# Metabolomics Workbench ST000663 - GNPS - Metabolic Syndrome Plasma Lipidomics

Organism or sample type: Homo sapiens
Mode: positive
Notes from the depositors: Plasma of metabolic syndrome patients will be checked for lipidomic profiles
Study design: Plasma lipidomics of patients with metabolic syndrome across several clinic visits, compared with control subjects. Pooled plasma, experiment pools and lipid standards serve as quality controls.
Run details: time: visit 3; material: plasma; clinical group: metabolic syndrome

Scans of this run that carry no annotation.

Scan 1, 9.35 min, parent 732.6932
m/z,I(rel) (%)
732.694,100
730.341,2
697.617,10
697.591,23
695.390,4
672.606,5
672.593,3
433.391,6
433.352,4
397.372,6
369.350,23
367.339,2
342.258,3
337.271,2
327.273,2
305.241,5
189.158,2
184.074,10
165.158,2
165.090,1
123.119,1
88.113,20

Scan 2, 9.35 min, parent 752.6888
m/z,I(rel) (%)
752.683,100
718.649,3
369.346,4
361.267,5
350.270,3
88.113,42

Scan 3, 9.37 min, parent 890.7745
m/z,I(rel) (%)
890.765,96
873.741,7
855.739,100
837.733,11
617.501,7
603.532,4
599.501,29
593.503,6
591.493,9
590.481,4
577.516,31
573.485,17
261.221,9

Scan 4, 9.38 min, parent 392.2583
m/z,I(rel) (%)
280.164,5
271.941,14
167.036,14
150.026,53
149.023,100

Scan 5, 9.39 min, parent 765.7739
m/z,I(rel) (%)
765.776,47
748.651,7
747.688,5
730.640,32
689.576,11
678.685,6
678.656,7
660.655,9
580.536,100
579.532,22
522.439,4
328.330,7
165.088,5
103.133,13
102.129,27
88.114,24

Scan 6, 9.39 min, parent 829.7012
m/z,I(rel) (%)
829.700,100
811.574,1
771.580,1
646.485,1
605.492,1
565.423,11
563.400,2
549.394,1
545.399,1
509.456,2
431.352,1
429.326,2
415.361,2
413.264,1
400.362,1
301.146,1
299.150,1
184.075,5
151.119,1
59.063,2

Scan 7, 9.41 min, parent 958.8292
m/z,I(rel) (%)
958.824,100
941.714,19
923.755,5
649.514,5
647.499,76
623.500,38
621.481,7
613.478,10
337.275,4
88.114,10

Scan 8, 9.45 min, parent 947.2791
m/z,I(rel) (%)
947.282,100
869.574,2
635.505,10
603.536,2
601.505,16
419.325,3
337.286,1
102.131,5
88.115,1
59.070,3
59.061,7

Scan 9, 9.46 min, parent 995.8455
m/z,I(rel) (%)
995.844,100
992.656,1
992.606,1
978.671,1
935.654,1
913.713,1
908.752,1
713.602,1
692.463,1
534.485,1
533.467,1
445.363,1
430.371,1
429.378,2
184.073,13

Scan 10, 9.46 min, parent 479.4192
m/z,I(rel) (%)
89.116,21
88.114,100

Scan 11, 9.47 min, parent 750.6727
m/z,I(rel) (%)
750.670,100
748.241,1
88.114,27

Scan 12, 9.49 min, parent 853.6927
m/z,I(rel) (%)
853.693,100
836.678,2
793.590,3
793.540,2
766.591,18
733.530,5
733.500,5
184.075,7
59.062,12

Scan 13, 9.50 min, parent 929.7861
m/z,I(rel) (%)
929.780,100
926.808,1
897.724,2
894.745,5
894.640,5
878.623,2
869.606,2
864.598,5
864.572,5
850.554,2
848.556,1
844.629,2
844.564,2
836.522,2
834.547,2
825.443,2
818.490,1
657.743,2
618.522,1
485.338,3
483.358,2
59.063,4

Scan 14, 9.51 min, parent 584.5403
m/z,I(rel) (%)
567.397,18
507.341,17
429.372,48
205.121,11
165.090,100
156.176,47

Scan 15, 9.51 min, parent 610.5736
m/z,I(rel) (%)
490.273,52
400.984,36
355.080,56
337.304,54
317.105,5
309.285,100
266.990,10

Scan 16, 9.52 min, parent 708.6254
m/z,I(rel) (%)
708.623,100
706.356,2
685.544,3
667.232,5
667.213,4
663.585,4
650.590,3
621.545,2
621.515,2
620.510,2
593.520,2
435.410,2
411.359,4
385.335,2
369.351,40
295.224,8
287.275,4
277.210,3
88.114,3

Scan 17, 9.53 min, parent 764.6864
m/z,I(rel) (%)
764.680,100
623.512,7
579.534,60
575.513,4
547.467,9
521.453,3
519.438,4
493.423,9
467.428,3
465.390,9
451.220,3
184.073,8
102.129,35

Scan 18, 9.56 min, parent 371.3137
m/z,I(rel) (%)
355.069,5
268.977,100
266.983,26
192.963,15
166.957,19
59.063,14
59.052,6

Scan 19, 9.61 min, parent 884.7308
m/z,I(rel) (%)
884.726,100
867.702,19
575.498,85
573.483,64

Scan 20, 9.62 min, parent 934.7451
m/z,I(rel) (%)
934.742,100
917.721,13
647.499,4
625.516,9
623.500,49
621.481,3
615.491,3
613.483,2
599.499,3
339.286,3

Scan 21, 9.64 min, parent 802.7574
m/z,I(rel) (%)
802.748,84
785.655,17
784.750,100
784.579,26
601.517,64
587.487,5
573.484,12
561.490,9
547.474,5
545.457,14
540.530,13
538.521,6
531.446,5
522.520,17
520.512,9
507.447,5
505.424,24
503.419,5
503.399,9
502.497,29
264.268,18
184.075,20

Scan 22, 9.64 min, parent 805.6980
m/z,I(rel) (%)
805.699,100
788.421,9
787.762,11
746.458,8
745.580,31
745.504,33
743.436,11
718.575,3
622.473,15
503.506,9
415.274,37
415.206,15
414.266,33
413.265,27
413.245,6
184.076,15
59.077,2
59.067,7

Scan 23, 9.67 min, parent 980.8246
m/z,I(rel) (%)
963.722,100
655.489,13
291.231,8

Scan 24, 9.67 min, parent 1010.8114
m/z,I(rel) (%)
1010.818,100
965.741,21
950.735,4
665.519,4
549.470,2
517.479,1
506.470,3
461.352,4
445.365,2
430.376,5
429.374,2
428.359,1
184.072,1
102.126,1
88.112,3

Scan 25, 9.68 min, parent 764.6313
m/z,I(rel) (%)
747.615,4
623.509,7
603.532,14
579.533,100
577.517,71
575.497,7
549.483,20
547.474,8
521.461,6
493.423,21
491.410,39
467.406,24
465.393,33
184.075,4
166.086,18
102.129,15
88.111,4

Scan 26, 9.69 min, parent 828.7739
m/z,I(rel) (%)
811.681,63
810.772,22
810.745,17
810.575,22
769.481,10
625.520,18
601.521,15
599.500,100
597.490,13
583.470,13
575.513,13
573.484,93
571.468,25
561.511,9
559.474,7
557.451,16
546.520,10
533.455,40
531.469,10
531.435,61
507.447,12
184.073,17

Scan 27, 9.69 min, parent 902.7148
m/z,I(rel) (%)
902.727,100
885.688,8
647.494,26
629.468,5
601.458,1
557.470,1
557.433,1
549.508,1
549.483,5
203.188,3
184.070,4
59.066,3

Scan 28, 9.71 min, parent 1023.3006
m/z,I(rel) (%)
1023.302,100
1021.695,13
224.120,3
59.075,3
59.063,9

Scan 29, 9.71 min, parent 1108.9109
m/z,I(rel) (%)
1108.902,100
1105.314,4
1073.861,7
1064.697,3
1064.624,4
1050.890,2
1048.696,5
1046.561,2
1025.556,5
995.524,8
929.467,2
922.684,3
705.525,49
423.269,7
405.271,2
369.351,37
349.274,4
247.243,2
161.132,2

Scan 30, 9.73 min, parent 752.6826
m/z,I(rel) (%)
752.678,100
734.744,3
717.641,3
717.615,3
692.541,3
577.520,5
563.489,4
551.506,4
521.452,8
509.449,8
507.429,7
493.419,10
481.420,11
479.408,11
465.390,3
453.398,3
453.383,4
369.345,5
367.335,6
361.273,6
349.273,8
88.114,13

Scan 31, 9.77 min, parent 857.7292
m/z,I(rel) (%)
857.727,100
840.704,6
840.651,4
797.451,7
792.579,3
792.560,3
792.546,3
792.532,3
774.541,7
762.504,6
762.473,3
602.517,11
601.508,7
600.495,5
598.502,3
597.480,4
559.476,2
559.441,5
547.472,6
545.450,9
184.070,2
59.063,4

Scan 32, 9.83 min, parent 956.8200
m/z,I(rel) (%)
956.818,100
947.703,19
947.658,3
944.726,2
939.740,10
898.705,7
874.726,4
874.683,26
659.554,2
657.504,3
635.476,3
623.496,8
614.273,2
611.493,1
610.506,3
603.533,2
447.389,5
299.234,2
201.163,2
184.068,2
129.075,2
88.113,14

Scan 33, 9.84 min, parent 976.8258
m/z,I(rel) (%)
976.821,100
973.606,2
973.571,1
959.799,4
959.733,3
959.701,6
959.655,1
923.695,1
923.681,2
918.444,1
916.691,1
916.613,1
647.496,2
617.495,2
599.503,4
598.493,1
573.476,2
339.291,1
102.128,15
88.114,1
60.084,1

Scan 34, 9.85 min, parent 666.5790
m/z,I(rel) (%)
666.576,100
649.572,29
649.529,6
553.461,5
443.354,19
429.336,20
389.306,9
369.352,36
219.139,7
205.131,2
191.186,9
177.085,3
175.149,1
153.093,7
135.078,2
123.117,5

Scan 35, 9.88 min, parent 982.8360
m/z,I(rel) (%)
965.730,100
964.726,9
964.684,6
924.698,35
900.702,49
897.699,21
685.526,16
649.527,4
649.500,5
636.513,8
487.425,8
487.402,12
445.385,6
429.362,12
291.233,7
88.114,21

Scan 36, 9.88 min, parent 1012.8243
m/z,I(rel) (%)
1012.815,100
995.815,3
995.708,3
995.663,1
977.696,1
976.704,10
974.693,6
953.643,4
952.676,12
952.614,2
925.741,5
907.753,5
623.484,3
597.484,7
564.414,2
446.362,1
445.369,3
429.369,13
184.074,2
136.061,1
111.090,1
88.114,9

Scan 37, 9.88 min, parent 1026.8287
m/z,I(rel) (%)
1026.828,100
446.372,9
445.366,21
430.380,8
429.372,89
88.114,6

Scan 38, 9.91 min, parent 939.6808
m/z,I(rel) (%)
939.675,100
936.660,1
922.760,4
922.599,2
661.421,2
659.409,1
659.393,1
630.547,2
628.536,6
627.529,2
626.514,4
624.509,2
604.536,18
603.534,10
602.520,3
601.504,2
600.504,2
576.524,1
445.377,2
429.392,2
429.370,7
88.113,6

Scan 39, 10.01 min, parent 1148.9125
m/z,I(rel) (%)
1148.912,100
1053.646,1
720.553,17
579.532,23
570.382,2
279.087,1

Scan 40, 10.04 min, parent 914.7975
m/z,I(rel) (%)
897.748,19
615.495,6
603.533,100
601.517,8

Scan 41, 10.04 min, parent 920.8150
m/z,I(rel) (%)
917.801,5
903.738,52
885.729,5
647.499,5
625.516,9
623.500,59
621.485,37
601.515,100
599.500,71
573.484,6
339.289,10
337.273,13
287.236,5
285.221,8
267.211,5
201.164,5

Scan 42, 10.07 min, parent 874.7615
m/z,I(rel) (%)
874.763,100
857.731,18
856.722,1
839.730,1
787.603,2
604.522,1
603.513,4
602.510,5
601.500,9
600.495,8
599.491,5
598.488,2
579.513,4
578.510,7
577.503,13
576.498,14
575.494,11
574.485,5
573.475,2

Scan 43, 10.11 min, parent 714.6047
m/z,I(rel) (%)
714.602,32
385.347,8
369.350,100
367.336,11
147.117,4

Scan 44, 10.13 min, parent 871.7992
m/z,I(rel) (%)
868.952,5
854.727,82
836.714,12
602.518,15
601.514,7
600.503,40
599.498,20
598.488,84
597.484,39
578.518,18
577.515,10
576.504,100
575.500,54
574.488,78
573.484,42
572.472,22
571.469,12
550.489,25
549.483,16
337.273,6
313.272,7
261.221,8

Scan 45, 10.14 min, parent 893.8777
m/z,I(rel) (%)
876.739,21
876.708,55
858.701,100
846.667,83
828.662,80
806.565,67
606.538,58
605.540,61
604.543,19
598.480,29
579.522,26
578.547,12
578.513,42
577.509,37
576.503,52
575.490,22
574.510,12
574.483,16
573.486,16
339.110,12
89.117,13
88.114,64

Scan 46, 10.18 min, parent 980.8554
m/z,I(rel) (%)
980.859,100
963.722,27
655.492,4
649.514,3
647.497,3
625.519,2
601.513,6
445.368,1
430.379,2
429.375,1
291.232,2
102.129,28

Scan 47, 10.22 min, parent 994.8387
m/z,I(rel) (%)
994.846,100
991.690,1
977.681,1
917.650,1
907.731,1
533.477,2
517.481,6
446.375,1
445.366,8
430.379,14
429.372,7
116.144,1
89.117,1
88.113,16

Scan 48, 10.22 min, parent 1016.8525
m/z,I(rel) (%)
1016.858,100
999.731,1
999.696,3
998.747,2
998.684,4
957.672,7
956.720,23
956.668,2
955.724,4
954.717,2
877.732,2
852.702,1
671.547,1
659.520,1
575.496,2
573.507,1
88.113,13

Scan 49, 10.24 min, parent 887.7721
m/z,I(rel) (%)
887.770,100
872.755,6
855.756,6
855.735,13
837.721,8
786.628,4
786.592,6
603.523,7
602.532,5
601.512,35
599.500,52
590.520,6
577.519,24
577.069,6
575.499,55
573.486,35
525.466,7
337.275,8
319.266,4
313.266,4
263.239,9
59.064,5

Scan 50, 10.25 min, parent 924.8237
m/z,I(rel) (%)
907.762,80
889.755,6
651.523,16
650.520,12
627.524,38
626.521,30
625.509,54
624.503,43
623.501,12
605.539,44
604.536,44
603.525,92
602.520,80
601.517,28
577.508,15
576.503,15
445.365,27
430.379,7
429.372,100
340.293,9
339.288,10
287.237,6

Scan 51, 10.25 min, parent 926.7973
m/z,I(rel) (%)
926.800,100
909.839,1
909.761,7
891.833,1
629.530,1
628.529,2
627.517,4
626.514,3
625.510,3
607.544,1
606.544,2
605.541,5
604.528,6
603.520,4
602.521,3
579.528,1
447.372,2
446.370,5
445.362,3
431.380,13
430.375,22
429.371,15

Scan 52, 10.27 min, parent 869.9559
m/z,I(rel) (%)
782.558,100
588.581,10
572.578,53
184.073,38

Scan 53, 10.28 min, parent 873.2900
m/z,I(rel) (%)
855.741,29
837.729,4
601.516,16
599.501,78
577.517,20
575.500,100
573.487,26

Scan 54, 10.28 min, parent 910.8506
m/z,I(rel) (%)
893.751,72
892.838,85
881.762,13
651.526,24
637.517,47
625.516,26
623.500,22
613.514,32
612.606,21
611.500,76
603.534,15
601.514,45
599.500,36
597.485,8
591.532,16
589.515,100
577.516,83
575.499,11
563.505,29
339.288,12
337.273,9
264.268,9

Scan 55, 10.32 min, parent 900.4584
m/z,I(rel) (%)
883.762,8
882.760,42
864.749,5
626.520,7
604.535,27
603.528,23
602.520,100
601.516,53
600.504,80
599.502,38
598.487,5
576.503,6

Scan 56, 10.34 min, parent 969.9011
m/z,I(rel) (%)
966.743,5
89.116,10
88.113,100

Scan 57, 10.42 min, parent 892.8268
m/z,I(rel) (%)
892.824,100
875.883,13
875.846,10
875.760,7
875.721,11
857.745,13
857.693,21
857.676,6
845.669,7
845.658,10
827.678,7
827.648,16
635.510,4
605.548,13
591.346,6
579.534,22
577.518,54
575.512,7
575.488,6
264.276,8
88.113,17
59.063,5

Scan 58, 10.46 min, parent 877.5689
m/z,I(rel) (%)
860.765,8
859.758,11
605.539,5
604.524,31
603.522,100
602.519,64
601.513,16
580.525,22
579.523,76
578.517,82
577.509,95
576.504,66
575.497,20

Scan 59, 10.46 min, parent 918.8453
m/z,I(rel) (%)
918.838,100
901.874,2
879.738,15
857.744,1
645.541,1
636.620,1
617.531,1
614.638,3
605.547,2
603.528,5
601.517,2
577.509,3
575.495,1
264.265,4
88.114,18

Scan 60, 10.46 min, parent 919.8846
m/z,I(rel) (%)
902.864,14
901.864,8
663.443,8
663.421,7
615.614,7
614.617,4
608.546,5
606.561,9
603.517,8
577.509,5
576.501,8
264.272,4
89.117,9
88.113,100
